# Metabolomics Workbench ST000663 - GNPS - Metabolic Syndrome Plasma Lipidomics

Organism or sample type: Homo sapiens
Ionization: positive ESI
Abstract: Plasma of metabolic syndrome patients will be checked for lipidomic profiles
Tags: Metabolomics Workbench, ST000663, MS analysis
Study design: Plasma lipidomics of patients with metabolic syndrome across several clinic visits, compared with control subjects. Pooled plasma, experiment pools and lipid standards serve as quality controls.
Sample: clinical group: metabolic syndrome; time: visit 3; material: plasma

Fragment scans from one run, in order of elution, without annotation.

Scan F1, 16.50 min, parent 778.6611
116.143	2
209.010	4
221.047	11
237.042	9
239.057	3
253.037	4
371.317	3
461.293	4
473.327	15
479.303	5
489.333	3
491.339	21
507.336	4
725.604	5
731.566	2
731.592	4
743.617	100
761.627	33
778.657	79

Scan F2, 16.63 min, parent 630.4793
89.065	1
133.088	4
223.063	6
355.064	7
356.061	4
357.071	10
371.103	10
373.099	16
413.273	6
447.117	5
504.971	5
552.298	3
613.446	13
630.476	100

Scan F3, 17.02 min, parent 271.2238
62.984	2
88.110	18
95.084	6
123.116	3
127.956	57
128.952	14
166.950	28
168.946	37
169.967	100
184.968	26
186.960	4
187.975	24
196.953	13
210.988	82
210.999	36
211.069	9
211.097	5
211.127	18
228.999	5
252.900	5

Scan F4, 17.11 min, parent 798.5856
113.133	2
149.023	23
167.034	7
261.148	5
279.159	9
391.283	100
408.309	2
798.580	16

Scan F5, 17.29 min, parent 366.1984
88.113	43
149.023	2
201.047	19
277.217	2
279.092	100
305.906	2
313.246	2
325.134	2
366.198	16

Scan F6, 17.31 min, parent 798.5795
113.132	3
149.023	23
167.032	7
261.147	4
279.158	11
391.283	100
408.306	3
738.440	2
798.570	6

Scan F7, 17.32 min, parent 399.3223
88.116	4
173.093	6
180.979	3
199.070	3
234.908	4
256.962	18
258.953	3
268.993	2
269.188	3
274.978	6
279.060	4
294.957	7
296.292	3
299.162	11
321.216	4
338.967	56
339.153	10
356.973	5
364.217	5
381.313	25
382.347	2
399.324	100

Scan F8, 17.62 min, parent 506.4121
88.114	38
102.130	3
116.143	100
175.116	3
506.418	41

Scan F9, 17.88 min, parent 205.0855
59.077	3
84.996	9
103.006	7
118.086	100
124.085	15
127.957	72
145.008	36
163.018	13
164.921	28
169.967	48
170.968	28
186.992	25
187.975	5
205.084	10

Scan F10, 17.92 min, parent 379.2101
149.026	38
164.915	11
172.941	27
214.868	14
214.953	100
232.870	16
232.962	18
256.966	16
257.010	26
258.957	14
262.887	12
274.884	13
275.013	22
275.028	11
280.851	10
298.947	15
300.873	28
316.929	10
318.808	16
333.219	11
336.960	24
360.843	11

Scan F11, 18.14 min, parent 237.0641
54.990	2
56.969	2
71.953	3
98.976	100
116.967	13
116.987	11
117.024	3
136.920	2
158.995	51
159.032	25
177.005	13
177.043	7
177.947	3
194.903	2
195.035	17
219.017	7
219.052	12
219.092	6

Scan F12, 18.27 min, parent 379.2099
112.917	4
149.021	9
154.932	4
172.943	16
196.945	12
198.961	4
214.954	100
232.965	16
232.981	4
256.928	3
256.966	29
257.001	14
258.945	9
258.962	7
274.972	10
275.012	16
276.955	8
293.025	4
318.958	6
319.000	6
336.977	8
337.009	3

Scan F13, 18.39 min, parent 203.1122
82.999	59
98.976	2
100.025	2
101.009	100
101.952	4
102.010	3
102.968	6
111.003	6
119.018	19
125.026	3
143.019	20
143.055	41
143.087	2
161.028	11
161.066	22
161.097	3
161.966	5
162.066	2
173.105	4
185.060	3
185.073	2
203.114	9

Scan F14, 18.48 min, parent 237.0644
54.988	2
56.969	2
98.976	100
116.967	11
116.985	9
158.996	62
159.034	23
177.005	12
177.042	8
195.034	10
219.017	6
219.052	11
237.067	3

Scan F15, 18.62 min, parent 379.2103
149.023	8
154.933	5
172.943	11
196.944	8
198.960	2
214.953	100
232.965	21
256.963	27
257.001	7
257.965	2
258.942	6
258.962	16
274.975	8
275.012	12
276.953	5
276.975	4
318.971	4
319.000	7
379.215	4
